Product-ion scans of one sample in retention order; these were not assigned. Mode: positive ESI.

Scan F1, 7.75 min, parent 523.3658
523.3604 999
521.3498 34
105.0687 22
521.4023 16
143.1057 15
507.3654 14
211.0904 13
125.1314 12
310.2861 12
229.1958 12
228.1346 11
480.2443 11
125.0973 10
198.9759 10
128.0617 10
267.1154 10
314.2794 10
480.3488 10

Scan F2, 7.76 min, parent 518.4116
245.1389 999
313.2734 851
309.2766 847
483.3700 619
227.1291 488
484.3743 208
515.3764 168
189.1132 152
516.3683 136
458.3151 132
314.2712 120
503.3913 120
315.2766 112
242.0672 100
246.1378 100
481.3457 100
228.1345 96
247.1417 96

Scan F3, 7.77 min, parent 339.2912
337.1058 999
339.2874 968
188.9977 156
298.2767 111
321.2837 90
241.0475 83
321.2053 76
265.2101 73
203.0202 69
245.2295 69
142.9796 66
153.1311 66
215.0343 66
174.9911 62

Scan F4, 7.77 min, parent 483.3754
481.3642 999
483.3795 509
480.3365 73
195.1231 69
116.9605 45
265.2619 45
423.0839 45
128.0707 43
465.4592 43
141.1148 41
190.1248 41
400.3221 41
440.1584 41

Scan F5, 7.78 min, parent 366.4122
366.4095 999
187.1512 85
334.2008 72
251.1271 69
229.7680 65
260.0967 65
303.2867 65
357.2271 59
322.2089 56
339.2154 56
364.3212 46

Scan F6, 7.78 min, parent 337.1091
337.1045 999
335.2739 86
335.1812 76
205.2021 70

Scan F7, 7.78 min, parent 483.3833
481.3634 999
480.3454 72
481.2730 72
222.1357 60
463.4070 60
161.0925 57
369.1699 57
215.1277 55
257.1457 55
95.0856 52
133.0822 52
135.1151 52
423.0963 52
171.1412 50
194.8859 50
239.2483 50
357.2350 50
151.1033 48

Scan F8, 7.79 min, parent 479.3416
309.2791 999
479.3393 659
145.1025 478
280.9989 340
119.0902 319
439.1357 308
189.1611 298
423.3621 287
310.2843 266
147.1136 255
459.9937 255
128.1157 244
137.1378 244
281.2222 244
335.0300 244
107.0856 234
121.0596 234
161.1343 234

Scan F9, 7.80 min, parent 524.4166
524.4139 999
143.1046 251
521.3956 251
267.1238 195
521.3405 189
135.1163 182
489.3604 182
299.2631 176
479.4007 176
99.0499 170
481.3822 151
522.3491 151
222.1179 145
226.2138 145
227.2226 145
229.0935 145
395.2231 145
126.1052 138

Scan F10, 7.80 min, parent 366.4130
366.4087 999
357.2211 110
206.0688 82
359.2747 74
243.1007 71
268.2591 68
308.8588 65
182.0595 62
198.0348 62
339.2145 62
327.2194 59
123.1204 57
283.1928 54

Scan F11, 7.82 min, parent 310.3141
310.3112 999
271.2626 478
275.2726 281
293.2817 217
179.1830 165
240.2303 165
170.1499 128
219.2089 124
149.1311 120
289.2706 112
95.0876 100
125.0954 100
181.1967 92
93.0724 88
97.9666 88
191.1819 88
235.2367 88
272.2596 88

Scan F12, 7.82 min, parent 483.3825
481.3645 999
227.1311 214
195.1228 109
383.3301 109
436.3745 109
171.1009 91
239.1499 88
435.3693 88
187.1050 75
384.3063 72
428.3675 72
463.2839 72
480.3435 72
175.1305 69
463.3327 69
107.0424 66
133.0965 66
141.9332 63

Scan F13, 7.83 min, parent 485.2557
485.2525 999
483.3718 276
482.3708 136
142.9379 47
239.2386 41
107.0822 34
405.3554 30
125.0976 28
339.2949 25
446.3071 23
108.0899 19
189.1611 19
131.0874 18
133.0822 18
171.1016 18
179.1126 18
271.2688 18
467.8170 18

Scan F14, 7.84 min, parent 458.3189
361.3315 999
151.0983 369
362.3357 287
363.3349 99
425.3370 99
441.3680 99
201.1666 96
403.3910 69
313.2699 67
165.1271 64
273.2084 64
378.3623 62
115.1135 59
239.2391 59
299.2967 59
146.0916 57
149.1291 57
159.1177 54

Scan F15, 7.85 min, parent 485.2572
485.2514 999
483.3682 110
482.3700 106
142.9387 44
483.3189 40
75.8935 32
164.1017 31
195.1218 30
318.7088 30
449.3321 30
177.1067 29
482.4819 29
233.1833 27
261.1141 27
419.3367 27
147.1171 26
221.1412 26
230.1449 26

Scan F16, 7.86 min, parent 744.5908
744.5812 999
727.5573 153
728.5545 96
647.4661 47
729.5766 45
173.1513 38
133.0847 37
608.4928 37
231.1985 35
504.3096 35
141.1691 32
185.1494 28
269.7133 28
255.1474 27
399.2489 27
530.2948 27
742.3805 27
142.9368 26

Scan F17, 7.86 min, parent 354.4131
354.4091 999
313.2919 112
331.3053 72
189.1638 50
294.2797 50
131.0822 46
166.0455 46
177.1173 44
217.1913 44
229.0965 44
298.7027 44
191.1762 42
352.3240 37
295.2781 29

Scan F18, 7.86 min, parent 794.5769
794.5662 999
485.2570 157
227.1986 142
337.1062 103
324.2268 100
367.3195 96
313.2417 88
487.2494 88
184.0742 84
269.2629 84
465.3906 84
790.6113 80
105.0679 77
434.2761 77
750.4956 77
111.1203 73
746.9432 73
761.5397 73

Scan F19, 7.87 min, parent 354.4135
354.4097 999
331.3035 121
201.1609 49
109.1009 45
352.3854 45
224.2236 43
103.0609 41
132.0909 41
304.1702 39
336.2611 39
349.3112 35
191.1798 33

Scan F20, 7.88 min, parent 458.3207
361.3296 999
362.3322 245
151.0964 175
455.3659 142
115.1116 126
217.1913 109
187.1458 99
255.2681 99
173.1531 94
425.3344 91
145.1002 81
135.1175 73
109.1009 71
143.1057 68
382.3069 66
191.1405 63
182.0890 61
189.1611 61

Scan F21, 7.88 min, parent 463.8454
383.3136 999
384.3159 410
455.3327 318
173.1552 263
455.8304 216
185.1321 168
463.8423 154
290.2364 117
452.8511 117
270.2249 113
115.1122 106
271.9939 106
243.1801 99
289.2359 95
461.1670 95
236.2044 91
242.2029 91
457.3665 91

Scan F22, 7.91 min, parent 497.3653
497.3611 999
381.2751 726
439.3162 442
440.3206 181
383.2909 140
494.4045 140
147.0648 136
479.3557 118
339.2881 114
355.2671 114
438.3124 114
423.2846 107
444.1129 103
424.2870 100
306.2576 92
382.2756 92
474.8264 88
186.1190 85

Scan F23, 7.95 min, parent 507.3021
427.3412 999
428.3472 200
159.1004 103
311.2927 100
196.1257 83
473.3697 80
437.2353 78
505.3498 73
133.0830 63
386.2277 63
151.0789 58
165.1425 58
181.1941 58
245.8651 58
155.0017 55
316.7952 55
367.2090 55
195.1496 53

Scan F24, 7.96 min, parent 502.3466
405.3580 999
406.3609 256
195.1236 110
299.2906 97
422.3876 72
177.1140 65
230.1087 59
278.2031 59
105.0707 49
171.1152 49
201.1666 49
247.1793 49
339.3122 49
405.4813 49
437.2602 49
123.1180 46
144.0920 46
175.0201 46

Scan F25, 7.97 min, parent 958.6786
311.2955 999
958.6658 932
171.1387 350
956.6457 330
312.2961 205
227.2022 192
941.6494 141
529.2733 128
368.4203 118
228.2058 98
942.6388 94
201.1243 81
252.2215 81
444.3269 81
95.0991 77
771.3905 77
117.0724 74
405.3821 74

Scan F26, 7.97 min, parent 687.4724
687.4653 999
543.3585 173
172.1388 169
227.1971 161
383.2055 124
684.5276 120
99.0440 111
344.2447 111
228.1929 107
193.0170 99
517.3360 99
199.0040 95
607.3998 95
669.0911 91
119.0837 87
165.0556 83
171.1359 83
233.0798 83

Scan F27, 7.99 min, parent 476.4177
463.4039 999
135.1155 188
423.3548 157
105.0707 137
133.0912 137
313.3130 130
189.1583 123
109.1030 116
123.1187 110
253.1997 99
476.4149 99
175.1489 96
286.2723 96
125.0985 92
177.1304 92
183.1221 89
195.1495 89
127.1146 86

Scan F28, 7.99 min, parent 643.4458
643.4407 999
427.3351 111
641.3918 107
259.7088 103
153.1385 100
233.1799 100
337.1073 100
387.1970 96
105.0646 92
125.0602 88
141.1159 88
429.3596 88
227.1231 85
227.2031 85
588.6862 85
191.1129 81
218.1210 81
123.0782 77

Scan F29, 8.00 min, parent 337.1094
337.1055 999
282.2799 69
121.0989 50
335.1281 48
191.1047 46
233.8969 46
254.8203 46
316.2608 46
196.1395 43
335.2211 32

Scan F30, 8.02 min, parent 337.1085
335.2167 999
248.7822 606
111.0805 575

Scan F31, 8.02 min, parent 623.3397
623.3339 999
135.0457 250
161.0954 141
283.2630 85
255.1760 75
184.1795 61
234.1555 61
303.2140 58
227.2056 56
308.1917 56
149.1375 53
202.0869 53
507.3099 53
177.1067 51
291.2004 51
101.0644 49
141.1644 49
161.1329 49

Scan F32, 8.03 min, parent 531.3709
531.3656 999
529.4083 391
529.2761 345
449.3849 143
529.3585 135
237.1470 97
163.1124 93
167.1361 85
193.1219 85
194.1677 85
195.1218 85
326.1269 85
463.0774 81
487.4205 81
195.0996 77
273.1000 77
331.2235 77
353.2555 77

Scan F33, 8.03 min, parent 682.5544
682.5477 999
665.5210 212
666.5219 103
667.5447 85
265.1648 76
133.0859 74
680.4890 74
385.7393 58
240.1656 56
139.1520 54
177.0908 54
171.1308 51
338.1083 51
415.2426 51
584.4636 51
163.0744 49
366.1342 49
468.2945 49

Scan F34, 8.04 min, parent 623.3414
623.3333 999
227.2011 172
161.0980 121
228.2035 95
105.0706 88
182.9753 88
571.4534 88
377.7257 84
329.2146 80
131.0851 77
177.1122 77
199.0354 77
282.2867 77
525.3023 77
291.2283 73
292.2232 73
371.2315 73
165.1245 70

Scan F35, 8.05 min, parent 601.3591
161.0963 999
599.4128 412
295.1695 385
135.0441 304
239.1037 165
162.0980 120
161.0574 102
296.1789 99
256.1646 78
118.0758 72
173.1523 69
163.0921 66
509.7217 66
137.0492 63
371.2354 63
458.3831 63
195.9586 60
279.2352 60

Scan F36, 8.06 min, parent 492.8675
492.8625 999
481.8702 695
484.3482 452
482.3699 328
231.1963 293
173.1535 260
115.1106 236
482.8726 219
490.3854 210
484.8499 201
490.8875 201
270.2183 142
143.1077 136
330.2348 136
269.7222 130
485.3508 127
214.1531 124
272.1982 124

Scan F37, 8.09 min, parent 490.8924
481.8721 999
484.3462 696
173.1548 498
482.3754 467
115.1123 438
243.1780 409
484.8479 279
231.1963 238
301.2208 231
117.0901 188
214.1558 183
485.3537 183
482.8712 173
272.1953 159
289.2412 156
174.1562 147
483.3770 140
185.1331 101

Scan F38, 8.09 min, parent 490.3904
481.8718 999
484.3490 692
482.3745 570
173.1546 565
484.8497 523
490.3850 373
115.1124 286
233.1732 256
482.8756 232
214.1569 230
272.1945 229
231.1956 225
243.1772 205
269.7172 205
485.3482 184
289.2375 155
117.0911 154
301.2205 154

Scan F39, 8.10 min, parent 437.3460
437.3416 999
109.1029 67
401.3330 67
113.0652 62
121.1033 60
174.1347 58
420.3810 58
119.0858 55
212.1201 55
435.2128 55
203.1395 53
277.2322 53
376.2704 53
205.2020 51
105.0686 48
125.0980 48
140.1152 48
236.1554 48

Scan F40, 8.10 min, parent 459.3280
459.3237 999
423.3606 103
457.3707 103
235.2001 96
269.2367 92
312.7632 92
305.3676 88
109.0614 84
133.0982 84
439.3353 84
229.2077 80
427.3532 80
457.3026 80
175.1436 76
205.1621 76
271.1747 76
289.9506 76
145.1031 72

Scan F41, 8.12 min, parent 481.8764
173.1535 999
115.1123 737
298.7426 676
479.3478 595
231.1951 474
175.1310 373
214.1562 373
272.1988 363
463.3683 363
290.2349 353
405.3167 333
473.3640 333
185.1303 303
270.7295 293
480.3528 282
203.1366 262
369.2683 262
406.3309 262

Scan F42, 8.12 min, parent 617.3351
617.3292 999
538.4619 123
265.1025 114
498.3950 114
142.9385 108
497.3841 108
137.0585 88
130.1625 76
190.0534 73
239.0864 70
131.0054 67
383.3180 67
241.1924 64
243.1214 64
295.1635 64
311.1794 64
357.2948 64
411.2591 62

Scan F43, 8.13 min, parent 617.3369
617.3302 999
497.3813 69
537.3823 64
538.4732 64
142.9396 53
141.1112 49
572.4355 47
513.3875 43
615.4202 43
133.1165 36
559.1915 36
317.2233 33
107.0074 32
195.0662 32
195.1440 32
265.0984 32
142.1203 31
145.0984 31

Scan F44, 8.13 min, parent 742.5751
742.5665 999
311.2950 879
725.5388 275
312.3003 189
722.5569 179
227.2015 163
173.1507 156
231.1918 156
214.1548 149
726.5319 149
269.7164 143
159.1377 116
233.1748 110
407.2975 103
298.7369 93
185.1369 90
241.1970 90
251.1886 86

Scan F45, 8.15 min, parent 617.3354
617.3336 999
615.4539 137
538.4653 104
537.4324 90
615.4120 78
497.3809 67
615.4269 65
317.2433 55
128.0663 51
265.1046 51
556.4731 51
207.0632 45
227.1956 45
250.1985 45
255.1888 45
119.0859 43
133.0249 43
166.1250 43

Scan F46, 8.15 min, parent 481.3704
481.3671 999
479.3483 178
269.7199 58
445.7949 58
135.1128 56
290.2149 56
117.0950 49
125.0980 49
224.1344 45
371.2394 45
464.4149 45
155.0884 42
173.1419 42
329.2798 42
466.3477 42
291.2236 33

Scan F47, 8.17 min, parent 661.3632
661.3561 999
541.4058 184
659.4726 117
542.4124 91
581.3871 65
195.0579 40
227.2046 40
557.3922 40
287.1442 36
239.0911 34
142.9383 31
229.1497 31
607.5027 30
241.2174 28
265.0996 27
302.2094 27
403.2673 26
369.8120 25

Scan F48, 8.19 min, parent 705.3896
705.3799 999
585.4340 311
365.1382 96
239.0897 70
703.4484 64
587.4501 55
243.1207 48
625.4407 48
586.4374 47
208.1345 40
541.4124 40
333.1440 38
559.8643 38
601.4282 38
276.7029 36
462.9449 36
144.9380 34
283.1225 33

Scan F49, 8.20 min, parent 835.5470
227.2007 999
832.5652 583
835.5474 452
833.0575 372
228.2042 243
833.5657 193
133.0871 140
736.5305 92
287.1544 87
735.5243 87
827.0075 80
283.2651 69
531.3503 69
177.1106 62
832.4904 62
255.2360 60
827.5123 60
135.1035 57

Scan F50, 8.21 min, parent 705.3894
705.3836 999
585.4353 218
586.4382 69
142.9387 25
265.1030 22
309.1270 22
601.4217 22
603.4426 19
626.5154 18
604.4457 17
243.1235 17
605.4556 16
237.0729 16
411.3078 14
405.2942 13
317.2395 12
239.0872 11
703.4490 11

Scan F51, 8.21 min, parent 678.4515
598.4875 999
599.4893 516
603.4492 320
581.4608 194
600.4926 167
676.4911 85
133.0839 83
337.1038 64
582.4891 64
678.4575 60
602.0462 52
113.0547 50
675.9482 50
582.4732 47
262.2011 45
283.0723 45
365.1316 45
522.8403 45

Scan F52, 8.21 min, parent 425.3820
423.3198 999
425.3795 536
407.3674 308
341.1978 281
217.1943 213
396.2258 201
397.2227 198
361.2123 190
385.2873 190
377.2254 182
205.1950 175
191.1887 167
379.2170 167
395.2303 156
219.2139 129
245.2259 129
161.1329 125
409.3546 122

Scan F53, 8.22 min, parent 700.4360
603.4440 999
604.4485 375
585.4373 339
619.4120 134
605.4460 99
239.0892 57
265.1031 51
697.4501 50
141.1125 48
621.4347 46
277.1065 45
309.1314 45
620.4270 45
681.4984 45
606.9637 43
204.1553 41
235.0715 41
586.4504 41

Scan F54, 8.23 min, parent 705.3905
705.3829 999
585.4331 146
586.4365 56
587.4367 28
604.4526 27
265.1035 24
142.9387 23
625.4847 21
541.4104 16
195.0623 16
327.2049 15
309.1246 15
365.1388 14
177.1067 14
239.0879 14
602.4252 12
243.1208 12
283.1151 11

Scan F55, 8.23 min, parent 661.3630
661.3578 999
541.4064 195
542.4091 128
239.0885 69
581.4655 67
195.0590 56
221.0779 49
265.1024 46
659.4467 46
287.1494 42
543.4109 42
142.9340 41
227.2026 39
453.3611 39
582.4600 38
659.4150 38
493.3407 37
581.4054 37

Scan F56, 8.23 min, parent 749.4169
749.4076 999
629.4581 305
630.4598 129
648.4728 120
243.1759 51
647.4709 45
649.4755 45
298.7426 40
173.1547 39
227.1993 37
117.0910 34
142.9407 34
650.4829 32
174.1531 30
239.0860 30
631.4662 27
269.7111 26
541.4119 26

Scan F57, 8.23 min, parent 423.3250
423.3187 999
359.2085 159
341.1931 95
395.2287 77
421.3033 73
377.2200 71
397.2216 66
361.2095 64
343.1931 62
150.0274 60
402.2390 55
407.3675 55
149.1278 51
154.9967 51
244.2093 51
246.2299 51
408.3455 51
109.1009 49

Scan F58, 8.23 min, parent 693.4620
693.4564 999
691.5182 82
691.4265 56
125.0959 43
211.0939 43
690.4427 35
227.1285 31
655.4647 31
689.4684 31
107.0897 29
241.1864 28
561.3846 25
329.2219 24
337.2461 24
212.0940 23
338.8545 23
375.2993 23
393.3043 23

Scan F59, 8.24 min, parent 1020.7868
1020.7771 999
173.1551 106
1003.7474 72
231.1977 54
232.1972 49
1017.6958 47
347.2847 43
927.6033 39
559.3936 36
881.4744 36
359.1840 35
290.2334 33
451.3316 32
117.0930 31
289.2332 31
298.7300 31
997.6733 31
115.1127 29

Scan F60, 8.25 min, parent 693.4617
693.4547 999
227.1239 167
398.2284 152
691.5132 148
691.4406 118
227.1976 110
199.1694 103
464.3016 99
209.1509 95
655.4556 95
228.1298 91
302.7051 91
313.2767 84
332.2734 84
173.1156 80
269.2595 80
417.2381 80
483.3307 80

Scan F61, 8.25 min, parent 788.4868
691.4967 999
227.2009 403
692.4992 342
693.5011 94
255.2306 60
783.0101 60
425.3789 55
673.4892 54
780.0178 52
782.5017 49
688.5554 47
171.1350 42

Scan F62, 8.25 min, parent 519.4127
510.8919 999
511.3918 689
519.4079 622
173.1550 482
513.8704 399
513.3696 353
298.7398 285
511.8971 280
243.1755 191
270.2183 180
117.0920 170
301.2143 170
231.1973 148
233.1747 143
174.1594 129
512.4008 110
115.1118 100
327.7552 94

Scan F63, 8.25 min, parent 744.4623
647.4678 999
227.2016 388
648.4758 349
629.4604 120
228.1994 111
649.4795 88
736.4971 84
173.1534 81
663.4380 77
221.1431 75
327.7552 64
738.5012 64
299.2422 63
738.4499 61
737.0016 56
233.1735 52
269.7183 52
736.0068 50

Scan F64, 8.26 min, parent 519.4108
510.8919 999
519.4073 823
511.3941 651
513.3699 516
173.1541 358
511.8968 352
269.7193 187
231.1934 150
513.8723 148
233.1763 135
115.1120 132
327.7581 116
243.1749 98
301.2173 90
214.1563 89
251.1875 87
514.3678 87
272.1962 79

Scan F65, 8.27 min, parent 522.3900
522.3856 999
511.3937 786
519.4072 528
513.3708 512
513.8704 469
510.8927 453
519.9073 425
173.1536 324
511.8967 319
115.1116 252
272.1973 219
520.4102 201
269.7184 152
214.1547 145
298.7413 132
514.3733 132
299.2406 130
289.2385 119

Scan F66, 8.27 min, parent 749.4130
749.4100 999
629.4579 330
227.2002 154
173.1536 89
747.4910 89
738.4757 83
115.1128 76
231.1977 66
243.1758 56
649.4754 54
585.4324 52
630.4603 52
347.2871 51
239.0929 49
743.0552 46
310.1294 44
669.5177 43
289.2384 42

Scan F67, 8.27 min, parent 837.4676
837.4581 999
736.5223 213
717.5110 207
737.5229 90
718.5074 85
835.5482 83
629.4594 74
749.4041 61
133.0881 58
161.0975 58
757.5514 56
835.8877 52
173.1523 49
200.0120 49
256.2250 49
309.2851 49
319.9380 49
385.3566 49

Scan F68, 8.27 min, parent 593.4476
593.4408 999
591.8841 172
584.9301 166
585.4237 141
591.4483 117
493.3851 114
591.4035 95
185.1178 92
89.0637 89
494.3979 89
590.7720 86
590.4260 80
107.0835 74
274.7023 74
326.2274 74
421.3640 74
111.0710 71
499.3569 71

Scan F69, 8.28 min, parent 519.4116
510.8922 999
519.4059 913
511.3936 564
173.1545 472
513.3690 321
513.8715 268
115.1128 240
511.8935 172
269.7205 167
231.1951 150
298.7407 132
301.2171 124
117.0923 116
512.4000 104
272.1976 100
289.2377 83
214.1566 81
241.2021 78

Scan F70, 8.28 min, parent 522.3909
522.3846 999
511.3934 812
510.8922 738
173.1538 692
513.3708 656
519.9078 556
519.4058 441
214.1553 418
513.8713 394
231.1955 351
115.1110 216
511.8964 206
514.3729 200
243.1757 198
117.0921 191
520.4076 176
298.7385 156
512.3951 152

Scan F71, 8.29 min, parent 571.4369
571.4297 999
562.9145 235
563.4186 187
569.3166 116
543.3953 95
177.1152 84
377.2210 84
142.1180 76
231.1382 70
303.2589 70
175.1594 65
245.2046 65
296.6959 65
362.8142 65
539.5047 62
563.9163 62
116.0849 60
117.9582 60

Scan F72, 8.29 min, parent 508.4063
173.1533 999
231.1947 535
115.1121 419
233.1748 292
175.1332 254
117.0919 161
269.7198 153
291.2170 150
203.1639 146
249.2046 146
109.1030 142
485.8075 142
424.3526 135
153.0893 131
505.3384 127
349.2516 123
407.3050 123
191.1790 112

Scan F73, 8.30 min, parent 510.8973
173.1533 999
510.8913 700
115.1124 635
233.1750 459
214.1561 374
269.7192 336
507.3625 311
231.1976 276
508.3680 270
347.2818 217
272.2007 210
463.3650 170
249.2079 157
290.2420 154
243.1707 151
215.1654 141
272.6954 138
298.7387 138

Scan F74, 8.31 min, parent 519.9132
510.8909 999
511.3940 717
513.3705 607
519.9064 530
173.1543 409
513.8751 394
511.8957 230
231.1968 216
115.1123 187
269.7210 180
117.0911 170
298.7407 167
272.1994 142
214.1548 134
233.1756 124
514.3740 113
289.2399 107
327.7607 103

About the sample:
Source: Homo sapiens
MS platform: maXis
Run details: material: skin swab
Dataset: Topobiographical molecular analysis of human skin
